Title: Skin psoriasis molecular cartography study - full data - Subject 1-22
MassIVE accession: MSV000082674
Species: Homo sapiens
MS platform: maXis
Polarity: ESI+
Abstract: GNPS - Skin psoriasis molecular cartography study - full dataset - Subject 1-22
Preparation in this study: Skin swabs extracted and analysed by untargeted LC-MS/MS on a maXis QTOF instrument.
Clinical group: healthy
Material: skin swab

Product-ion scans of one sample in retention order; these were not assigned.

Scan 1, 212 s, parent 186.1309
m/z (Th);Intensity
75.029;0.13
101.039;0.13
127.095;0.30
144.958;0.13
162.101;0.13
163.111;1.00
164.114;0.12
167.113;0.04
167.972;0.08
181.123;0.61
182.127;0.28
186.129;0.59

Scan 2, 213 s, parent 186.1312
m/z (Th);Intensity
97.046;0.12
105.932;0.06
107.087;0.08
110.973;0.02
115.053;0.10
145.103;0.13
160.075;0.06
163.115;1.00
165.109;0.04
169.048;0.04
181.121;0.17
181.950;0.07
186.130;0.75

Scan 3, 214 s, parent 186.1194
m/z (Th);Intensity
96.018;0.09
111.047;0.09
120.047;0.07
128.088;0.12
146.125;0.12
158.110;0.11
163.114;1.00
163.943;0.11
164.102;0.13
181.121;0.13
181.138;0.17
182.119;0.06

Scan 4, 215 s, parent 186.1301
m/z (Th);Intensity
144.080;0.12
145.109;0.13
161.092;0.08
161.977;0.08
163.115;1.00
164.117;0.24
181.127;0.58
183.128;0.10
186.128;0.69

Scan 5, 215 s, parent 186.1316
m/z (Th);Intensity
75.025;0.03
102.972;0.05
121.070;0.07
140.981;0.04
162.102;0.14
163.113;1.00
163.163;0.03
164.113;0.09
181.124;0.24
186.131;0.61

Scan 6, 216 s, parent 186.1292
m/z (Th);Intensity
107.052;0.08
125.969;0.09
127.104;0.10
127.113;0.12
128.097;0.14
145.107;0.24
146.967;0.11
163.115;0.98
164.115;0.08
169.083;0.12
177.009;0.12
181.010;0.09
181.123;0.79
186.129;1.00

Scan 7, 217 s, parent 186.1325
m/z (Th);Intensity
75.025;0.06
89.041;0.07
99.064;0.08
109.060;0.06
127.112;0.06
145.104;0.16
163.113;0.86
164.114;0.12
177.026;0.09
180.106;0.07
181.122;0.60
181.951;0.09
182.135;0.09
186.131;1.00

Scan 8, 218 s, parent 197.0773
m/z (Th);Intensity
97.990;0.24
98.058;0.19
170.114;0.15
197.079;1.00

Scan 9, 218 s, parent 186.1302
m/z (Th);Intensity
100.077;0.04
107.050;0.05
121.068;0.09
130.090;0.08
142.964;0.07
145.103;0.11
159.121;0.05
161.099;0.06
163.115;1.00
170.059;0.05
181.126;0.18
182.126;0.09
186.129;0.83

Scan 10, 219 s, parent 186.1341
m/z (Th);Intensity
107.048;0.03
118.969;0.03
121.074;0.06
125.985;0.08
127.102;0.11
128.075;0.07
145.110;0.03
145.925;0.03
163.115;1.00
164.120;0.06
165.108;0.06
181.122;0.15

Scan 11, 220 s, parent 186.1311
m/z (Th);Intensity
75.023;0.04
79.017;0.03
99.059;0.04
115.998;0.08
121.068;0.06
145.102;0.15
159.964;0.05
163.114;1.00
179.116;0.07
181.125;0.23
181.948;0.07
182.125;0.06
186.130;0.89

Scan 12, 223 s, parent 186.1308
m/z (Th);Intensity
93.039;0.07
104.019;0.09
107.081;0.11
127.093;0.27
145.104;0.25
146.104;0.08
147.961;0.05
162.102;0.07
163.114;1.00
168.108;0.09
180.019;0.08
181.135;0.18
182.126;0.07
186.130;0.89

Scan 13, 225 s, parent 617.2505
m/z (Th);Intensity
227.096;0.12
241.143;0.07
256.069;0.06
265.146;0.08
276.102;0.08
284.173;0.07
309.972;0.07
326.140;0.07
332.969;0.07
397.192;0.06
541.104;0.07
591.039;0.07
600.072;0.06
617.257;1.00

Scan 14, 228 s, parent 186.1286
m/z (Th);Intensity
75.027;0.06
77.009;0.07
99.061;0.05
107.051;0.04
127.094;0.06
140.104;0.05
145.103;0.05
145.950;0.04
151.071;0.05
163.115;0.69
164.113;0.12
181.125;0.16
186.131;1.00

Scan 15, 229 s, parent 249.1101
m/z (Th);Intensity
115.082;0.64
131.071;0.63
169.991;0.48
179.018;0.84
181.081;1.00
195.012;0.57
203.115;0.94
224.042;0.35
231.154;0.46

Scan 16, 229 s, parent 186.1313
m/z (Th);Intensity
79.024;0.06
119.974;0.05
127.097;0.05
128.101;0.05
145.104;0.19
150.099;0.05
156.041;0.07
163.115;1.00
164.120;0.18
169.116;0.06
171.072;0.05
181.126;0.40
181.950;0.06
186.130;0.47

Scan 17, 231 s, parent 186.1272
m/z (Th);Intensity
79.023;0.07
89.041;0.07
95.017;0.10
127.097;0.07
128.091;0.06
162.009;0.09
163.118;1.00
164.121;0.16
166.025;0.07
181.056;0.04
181.129;0.37
182.122;0.07
186.130;0.62

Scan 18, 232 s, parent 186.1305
m/z (Th);Intensity
97.991;0.03
107.047;0.04
127.092;0.10
145.103;0.14
162.009;0.03
163.115;1.00
164.114;0.09
178.967;0.05
181.070;0.05
181.121;0.26
182.125;0.10
186.130;0.79

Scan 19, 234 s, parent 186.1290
m/z (Th);Intensity
75.025;0.03
79.018;0.05
99.069;0.05
107.053;0.06
114.134;0.04
116.000;0.04
117.983;0.04
127.093;0.08
139.076;0.04
145.090;0.04
163.115;1.00
181.124;0.41
182.122;0.05
186.130;0.69

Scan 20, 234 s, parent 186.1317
m/z (Th);Intensity
75.027;0.04
93.034;0.05
117.978;0.05
159.008;0.04
163.114;1.00
164.115;0.10
181.122;0.23
183.127;0.03
186.130;0.74

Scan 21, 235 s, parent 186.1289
m/z (Th);Intensity
79.021;0.05
96.013;0.05
107.051;0.04
116.010;0.06
125.036;0.06
127.091;0.11
145.104;0.08
146.098;0.04
149.132;0.06
163.115;1.00
164.120;0.07
169.981;0.04
181.123;0.26
186.132;0.59

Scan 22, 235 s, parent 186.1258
m/z (Th);Intensity
107.058;0.08
121.069;0.04
123.944;0.05
127.094;0.12
145.103;0.14
146.113;0.05
161.105;0.03
163.114;1.00
164.119;0.03
179.112;0.04
181.124;0.42

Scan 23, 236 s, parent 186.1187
m/z (Th);Intensity
79.023;0.06
93.039;0.03
93.069;0.06
99.059;0.06
107.053;0.06
127.093;0.05
140.066;0.04
145.104;0.16
146.109;0.03
163.115;1.00
164.113;0.16
166.981;0.04
181.125;0.36

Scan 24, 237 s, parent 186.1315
m/z (Th);Intensity
83.088;0.04
93.034;0.05
95.018;0.04
107.054;0.05
127.093;0.07
145.107;0.04
146.114;0.03
153.066;0.06
163.115;0.95
164.116;0.09
168.099;0.04
181.127;0.19
182.136;0.04
186.130;1.00

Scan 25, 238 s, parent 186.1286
m/z (Th);Intensity
89.042;0.05
93.038;0.06
109.066;0.06
121.067;0.06
127.093;0.11
135.991;0.04
144.096;0.06
145.104;0.09
163.115;1.00
164.115;0.07
177.017;0.04
181.128;0.12
183.126;0.05
184.119;0.05

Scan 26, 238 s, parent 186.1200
m/z (Th);Intensity
79.021;0.05
83.091;0.03
95.011;0.03
102.969;0.03
107.050;0.08
127.096;0.06
128.961;0.02
145.107;0.07
163.114;1.00
164.112;0.16
167.103;0.04
181.128;0.26
181.953;0.04
182.129;0.02

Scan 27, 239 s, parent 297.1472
m/z (Th);Intensity
131.092;0.48
139.113;0.49
171.126;0.47
179.008;0.51
191.105;0.57
194.089;0.88
205.096;0.72
238.097;0.72
239.245;0.77
247.080;0.51
254.094;0.59
262.125;0.49
279.139;1.00
295.145;0.60

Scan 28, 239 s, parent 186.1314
m/z (Th);Intensity
93.036;0.05
94.030;0.04
99.059;0.04
107.051;0.03
112.987;0.06
127.094;0.12
145.103;0.23
163.113;0.95
164.106;0.06
164.121;0.04
181.127;0.23
182.128;0.06
183.127;0.04
186.130;1.00

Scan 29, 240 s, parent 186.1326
m/z (Th);Intensity
93.037;0.04
97.047;0.05
99.061;0.03
121.065;0.04
127.092;0.06
145.107;0.08
146.106;0.07
163.114;1.00
164.117;0.16
167.108;0.03
181.124;0.43
182.123;0.08
183.127;0.03
186.130;0.65

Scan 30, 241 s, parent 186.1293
m/z (Th);Intensity
93.034;0.03
99.065;0.03
127.092;0.05
135.087;0.03
145.107;0.09
161.100;0.05
163.115;1.00
164.116;0.15
165.121;0.05
167.107;0.04
181.125;0.50
181.961;0.05
182.130;0.08
186.132;0.67

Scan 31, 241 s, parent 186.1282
m/z (Th);Intensity
78.032;0.05
86.105;0.05
97.991;0.04
127.090;0.08
145.106;0.17
163.116;1.00
164.121;0.06
165.107;0.04
167.107;0.04
170.085;0.04
181.128;0.41
182.125;0.04
182.142;0.09
186.131;0.70

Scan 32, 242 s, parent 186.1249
m/z (Th);Intensity
94.072;0.02
103.057;0.02
107.050;0.05
125.984;0.06
127.095;0.04
132.962;0.02
145.104;0.16
147.118;0.04
161.095;0.05
162.814;0.03
163.115;1.00
164.119;0.24
181.066;0.04
181.125;0.29

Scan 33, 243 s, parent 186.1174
m/z (Th);Intensity
83.086;0.08
93.040;0.24
125.031;0.07
127.094;0.31
135.090;0.06
145.106;0.17
162.007;0.09
163.116;1.00
164.114;0.28
181.124;0.89
182.126;0.08

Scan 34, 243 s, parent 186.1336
m/z (Th);Intensity
93.037;0.03
95.088;0.03
105.071;0.05
107.049;0.03
127.094;0.04
143.104;0.03
145.103;0.07
146.109;0.06
163.115;1.00
164.116;0.14
181.125;0.37
182.123;0.04
183.127;0.03
186.131;0.82

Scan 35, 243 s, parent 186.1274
m/z (Th);Intensity
75.025;0.04
83.085;0.05
89.044;0.06
95.012;0.05
97.046;0.05
100.062;0.04
107.054;0.04
145.106;0.12
162.102;0.04
163.114;1.00
164.113;0.10
165.116;0.05
181.125;0.56
186.129;0.93

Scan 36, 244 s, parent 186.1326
m/z (Th);Intensity
107.054;0.05
121.064;0.04
127.093;0.08
145.104;0.05
163.115;0.72
163.940;0.03
164.117;0.12
181.125;0.21
183.118;0.03
186.131;1.00

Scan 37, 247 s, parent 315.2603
m/z (Th);Intensity
135.119;0.07
212.202;1.00
213.200;0.22
214.251;0.02
228.052;0.05
313.177;0.05

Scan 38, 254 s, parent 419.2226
m/z (Th);Intensity
101.060;0.16
167.072;0.37
171.092;0.18
203.109;0.20
213.113;0.46
231.120;0.44
245.136;0.68
263.104;0.20
291.062;0.16
292.201;0.18
330.120;0.24
348.154;0.15
357.189;0.23
401.219;1.00

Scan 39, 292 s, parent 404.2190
m/z (Th);Intensity
93.067;0.08
105.069;1.00
106.071;0.06
121.066;0.32
129.057;0.08
147.064;0.29
157.089;0.10
207.057;0.07
249.111;0.11
267.120;0.20
281.104;0.06
331.114;0.06
369.177;0.06
387.179;0.60

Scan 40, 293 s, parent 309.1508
m/z (Th);Intensity
107.053;0.53
137.057;1.00
147.084;0.56
161.058;0.50
162.073;0.45
163.061;0.56
171.134;0.68
198.078;0.63
211.072;0.44
215.106;0.49
221.150;0.50
267.140;0.61
291.171;0.52
293.218;0.49

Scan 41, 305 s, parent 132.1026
m/z (Th);Intensity
87.098;0.13
122.022;0.15
132.102;1.00

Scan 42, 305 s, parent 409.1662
m/z (Th);Intensity
173.132;0.48
177.018;0.37
209.122;0.33
213.094;0.50
235.208;0.43
261.086;0.50
263.141;0.37
265.140;0.41
288.103;0.45
309.160;1.00
329.130;0.37
353.172;0.36
384.181;0.41
407.192;0.34

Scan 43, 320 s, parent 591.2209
m/z (Th);Intensity
124.998;0.25
137.059;0.98
160.057;0.43
161.060;0.25
176.076;0.26
189.085;0.55
203.106;0.88
205.048;0.23
236.110;0.26
247.059;1.00
249.050;0.28
250.146;0.24
255.117;0.30
536.357;0.25

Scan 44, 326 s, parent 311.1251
m/z (Th);Intensity
111.081;0.24
119.048;0.13
125.133;0.12
163.112;0.29
189.109;0.19
197.116;0.27
217.158;0.15
235.164;0.19
253.075;0.16
269.924;0.15
273.219;0.23
292.192;0.13
309.290;0.17
311.129;1.00

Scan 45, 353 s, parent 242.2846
m/z (Th);Intensity
158.026;0.17
160.992;0.05
202.097;0.17
242.281;1.00

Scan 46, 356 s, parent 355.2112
m/z (Th);Intensity
77.004;0.20
95.013;0.12
107.071;1.00
131.093;0.22
187.025;0.24
245.073;0.11
251.252;0.14
263.236;0.13
267.114;0.27
287.203;0.16
314.101;0.12
314.279;0.12
331.306;0.19
349.301;0.12

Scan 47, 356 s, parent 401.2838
m/z (Th);Intensity
111.082;0.08
130.082;0.03
241.160;0.13
283.264;0.11
296.295;0.69
297.300;0.18
314.948;0.12
320.228;0.10
338.189;0.08
343.145;0.10
399.170;0.12
399.361;0.14
399.458;0.04
401.287;1.00

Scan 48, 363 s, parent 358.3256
m/z (Th);Intensity
102.091;0.32
113.099;0.16
120.095;0.05
212.013;0.10
277.178;0.09
283.259;0.24
284.282;0.13
289.210;0.06
315.110;0.10
333.315;0.12
338.027;0.06
355.326;0.08
356.321;0.08
358.329;1.00

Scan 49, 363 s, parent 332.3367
m/z (Th);Intensity
119.085;1.00
120.090;0.35
212.237;0.12
233.083;0.09
258.985;0.17
275.082;0.10

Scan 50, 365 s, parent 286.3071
m/z (Th);Intensity
158.085;0.11
173.150;0.14
227.253;0.13
268.292;0.14
286.305;1.00

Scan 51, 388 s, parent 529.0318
m/z (Th);Intensity
227.135;0.11
263.895;0.13
294.207;0.11
298.126;0.09
373.278;0.12
412.983;0.10
447.227;0.10
452.995;0.35
455.001;0.92
456.029;0.13
456.992;0.30
526.305;0.12
527.036;0.74
529.035;1.00

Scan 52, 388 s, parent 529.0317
m/z (Th);Intensity
90.093;0.08
179.148;0.10
191.093;0.10
233.902;0.08
328.208;0.08
383.177;0.08
452.996;0.45
454.002;0.15
455.001;0.62
456.006;0.12
456.982;0.11
467.328;0.11
527.029;0.61
529.032;1.00

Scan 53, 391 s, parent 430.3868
m/z (Th);Intensity
311.288;0.67
312.295;0.15
313.291;0.02
324.328;0.02
325.322;0.03
430.381;1.00

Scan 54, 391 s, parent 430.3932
m/z (Th);Intensity
311.292;0.72
312.298;0.13
313.301;0.02
325.328;0.04
430.387;1.00

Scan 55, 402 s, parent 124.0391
m/z (Th);Intensity
124.037;0.23
124.087;1.00
124.182;0.03
124.257;0.02

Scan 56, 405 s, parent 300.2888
m/z (Th);Intensity
125.096;0.10
187.145;0.12
224.116;0.09
235.242;0.07
259.170;0.11
262.192;0.11
263.240;0.24
264.238;0.06
265.218;0.10
283.267;0.09
284.270;0.10
300.285;1.00

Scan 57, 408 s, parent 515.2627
m/z (Th);Intensity
233.236;0.05
259.108;0.03
280.010;0.05
367.299;0.06
391.276;0.04
409.197;0.04
411.332;0.05
422.319;0.04
435.330;0.06
481.406;0.05
497.359;0.04
513.289;0.05
513.336;0.03
515.268;1.00

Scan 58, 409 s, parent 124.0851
m/z (Th);Intensity
123.091;0.18
124.033;0.27
124.086;1.00
124.132;0.02
124.151;0.02

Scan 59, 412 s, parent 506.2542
m/z (Th);Intensity
105.070;1.00
106.075;0.32
119.047;0.08
121.068;0.17
247.096;0.07
249.109;0.39
352.220;0.07
367.148;0.08
369.180;0.11
443.378;0.06
449.270;0.06
489.223;0.51
490.261;0.07
504.347;0.07

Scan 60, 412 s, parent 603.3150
m/z (Th);Intensity
112.060;0.04
121.094;0.03
187.094;0.04
219.130;0.04
223.091;0.04
239.084;0.05
281.191;0.03
287.143;0.03
483.366;0.12
484.369;0.04
523.354;0.04
523.426;0.05
597.460;0.04
603.314;1.00

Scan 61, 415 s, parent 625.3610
m/z (Th);Intensity
287.958;0.05
289.943;0.05
290.926;0.06
307.198;0.06
311.948;0.06
395.261;0.05
455.985;0.05
475.991;0.07
545.402;1.00
546.401;0.35
547.404;0.15
558.008;0.05
622.030;0.69
623.032;0.46

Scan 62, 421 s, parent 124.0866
m/z (Th);Intensity
123.055;0.06
123.091;0.03
124.038;0.35
124.086;1.00

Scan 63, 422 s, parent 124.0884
m/z (Th);Intensity
123.090;0.15
124.037;0.27
124.086;1.00

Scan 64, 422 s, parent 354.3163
m/z (Th);Intensity
97.046;0.06
109.098;0.06
131.086;0.07
247.217;0.07
253.284;0.07
313.292;0.21
314.195;0.06
314.300;0.06
331.301;1.00
332.309;0.21
333.292;0.09
349.319;0.12
350.318;0.06
354.318;0.76

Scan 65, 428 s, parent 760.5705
m/z (Th);Intensity
133.087;1.00
177.115;0.95
205.137;0.43
287.135;0.40
296.169;0.39
321.181;0.43
328.209;0.57
371.253;0.54
389.204;0.49
428.192;0.52
430.266;0.40
441.289;0.42
466.279;0.48
569.340;0.43

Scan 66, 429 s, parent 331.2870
m/z (Th);Intensity
105.069;0.23
123.110;0.17
203.176;0.13
225.038;0.10
239.234;0.54
240.242;0.20
241.250;0.17
291.220;0.13
313.272;1.00
314.269;0.21
314.297;0.16
324.916;0.10
329.150;0.12
331.284;0.14

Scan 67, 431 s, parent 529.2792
m/z (Th);Intensity
146.109;0.19
171.114;0.09
181.115;0.09
234.140;0.13
249.149;0.18
251.237;0.09
314.280;0.12
317.248;0.14
319.239;0.11
393.219;0.08
425.328;0.14
450.327;0.12
527.343;0.12
529.277;1.00

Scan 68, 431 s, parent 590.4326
m/z (Th);Intensity
85.031;0.05
123.116;0.04
173.097;0.05
265.261;0.04
313.284;0.03
401.299;0.04
405.363;0.04
411.361;1.00
412.364;0.31
413.365;0.04
429.366;0.06
505.346;0.04
529.276;0.07
590.432;1.00

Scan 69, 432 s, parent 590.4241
m/z (Th);Intensity
117.093;0.24
177.165;0.20
249.189;0.26
293.128;0.22
317.172;0.25
317.213;0.16
338.164;0.23
372.230;0.25
411.366;1.00
412.359;0.53
430.381;0.26
431.413;0.16
529.277;0.21
530.288;0.24

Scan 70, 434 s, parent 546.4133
m/z (Th);Intensity
133.083;0.05
161.138;0.05
166.127;0.03
239.150;0.08
314.278;0.03
384.292;0.04
449.387;0.32
450.373;0.04
466.408;0.25
467.208;0.04
467.409;0.04
468.417;0.03
526.426;0.03
546.406;1.00

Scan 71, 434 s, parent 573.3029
m/z (Th);Intensity
215.129;0.07
224.095;0.06
224.149;0.05
232.065;0.05
269.130;0.05
270.095;0.06
323.957;0.06
325.192;0.06
347.216;0.06
367.315;0.05
469.349;0.09
493.406;0.12
494.423;0.05
573.305;1.00

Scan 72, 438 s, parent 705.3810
m/z (Th);Intensity
165.103;0.02
243.122;0.02
303.135;0.01
319.218;0.02
344.220;0.02
369.300;0.02
579.990;0.02
585.433;0.11
586.440;0.06
587.437;0.05
603.428;0.02
625.482;0.02
703.481;0.02
705.382;1.00

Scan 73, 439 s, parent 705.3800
m/z (Th);Intensity
89.061;0.01
228.978;0.01
291.211;0.01
585.437;0.08
586.438;0.06
587.443;0.01
604.463;0.01
605.462;0.01
625.420;0.02
625.487;0.01
626.487;0.01
627.484;0.01
703.466;0.01
705.381;1.00

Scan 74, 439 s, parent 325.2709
m/z (Th);Intensity
211.045;0.07
303.271;0.07
325.268;1.00

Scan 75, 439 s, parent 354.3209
m/z (Th);Intensity
99.066;0.08
101.048;0.09
113.078;0.09
117.076;0.21
147.084;0.08
165.097;0.09
226.963;0.08
271.149;0.09
313.281;0.13
331.307;1.00
332.306;0.20
333.314;0.08
349.307;0.09
350.319;0.07

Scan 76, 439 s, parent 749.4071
m/z (Th);Intensity
217.192;0.02
269.186;0.02
315.232;0.02
336.138;0.02
356.187;0.02
383.255;0.02
405.299;0.02
475.318;0.02
629.453;0.10
630.461;0.05
647.475;0.04
648.479;0.04
669.455;0.03
749.408;1.00

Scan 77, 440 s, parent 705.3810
m/z (Th);Intensity
117.092;0.03
199.130;0.03
231.091;0.03
239.097;0.02
241.936;0.02
245.164;0.02
405.290;0.03
585.424;0.16
586.434;0.02
601.418;0.04
606.437;0.02
623.357;0.02
703.426;0.02
705.379;1.00

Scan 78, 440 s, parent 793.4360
m/z (Th);Intensity
117.093;0.02
134.091;0.02
285.127;0.02
472.233;0.02
481.262;0.02
491.151;0.02
673.492;0.06
674.472;0.06
691.500;0.03
692.504;0.05
693.503;0.02
713.535;0.04
778.448;0.02
793.437;1.00

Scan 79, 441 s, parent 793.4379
m/z (Th);Intensity
184.077;0.03
265.095;0.02
461.237;0.03
503.311;0.03
509.258;0.03
673.484;0.10
675.508;0.02
692.496;0.10
693.500;0.02
694.511;0.03
708.352;0.03
790.448;0.03
791.538;0.04
793.433;1.00

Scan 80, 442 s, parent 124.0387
m/z (Th);Intensity
83.062;0.13
124.035;1.00

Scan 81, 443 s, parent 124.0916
m/z (Th);Intensity
107.055;1.00

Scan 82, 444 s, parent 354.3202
m/z (Th);Intensity
79.019;0.03
117.075;0.03
121.068;0.04
147.080;0.05
168.180;0.05
264.211;0.04
313.299;0.13
331.302;0.74
332.299;0.17
333.312;0.04
339.212;0.04
349.315;0.13
350.309;0.06
354.319;1.00

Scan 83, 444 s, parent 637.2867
m/z (Th);Intensity
83.054;0.15
91.056;0.10
175.017;0.10
239.047;0.19
241.055;0.12
337.023;0.93
393.090;0.27
394.091;0.22
469.113;0.18
469.148;0.09
525.174;0.28
581.248;1.00
582.243;0.27
623.403;0.10

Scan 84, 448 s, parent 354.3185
m/z (Th);Intensity
77.006;0.07
93.040;0.08
97.098;0.07
113.079;0.09
115.021;0.06
131.084;0.07
141.125;0.06
243.141;0.06
313.287;0.21
331.300;1.00
332.305;0.21
333.294;0.09
349.316;0.08
354.315;0.71

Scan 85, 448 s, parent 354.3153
m/z (Th);Intensity
97.103;0.08
117.072;0.10
125.136;0.06
145.108;0.06
227.220;0.07
253.299;0.06
271.255;0.06
272.164;0.06
313.286;0.16
314.294;0.09
331.302;1.00
332.304;0.20
349.308;0.14
354.320;0.61

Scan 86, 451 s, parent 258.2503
m/z (Th);Intensity
89.057;0.19
91.062;0.21
97.063;0.14
153.124;0.22
160.119;0.21
171.115;0.13
173.153;0.24
201.181;0.17
219.210;0.20
223.068;0.13
255.865;0.18
258.250;1.00

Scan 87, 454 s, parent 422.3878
m/z (Th);Intensity
89.055;0.10
111.114;0.07
133.083;0.15
187.138;0.10
195.122;0.34
206.143;0.11
221.002;0.10
255.264;0.13
275.270;0.09
314.126;0.09
339.176;0.09
343.311;0.07
405.355;1.00
406.352;0.17

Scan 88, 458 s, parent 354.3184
m/z (Th);Intensity
99.064;0.25
117.072;0.11
131.094;0.07
135.090;0.06
147.085;0.14
149.101;0.09
167.124;0.08
183.161;0.08
313.295;0.17
314.288;0.10
331.301;0.90
332.299;0.36
333.300;0.11
354.314;1.00

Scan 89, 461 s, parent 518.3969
m/z (Th);Intensity
125.100;0.17
177.100;0.11
189.110;0.21
190.116;0.10
197.918;0.11
227.127;0.79
228.130;0.24
245.140;0.90
246.151;0.16
294.778;0.11
313.273;0.41
314.275;0.10
483.365;1.00
484.362;0.15

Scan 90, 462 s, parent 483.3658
m/z (Th);Intensity
125.097;0.07
133.086;0.05
135.079;0.06
189.120;0.13
190.116;0.07
197.051;0.07
207.107;0.05
227.134;0.13
239.230;0.08
261.212;0.06
286.183;0.06
380.399;0.08
481.357;0.11
483.370;1.00

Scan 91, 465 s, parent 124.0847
m/z (Th);Intensity
123.090;0.05
124.039;0.18
124.088;1.00
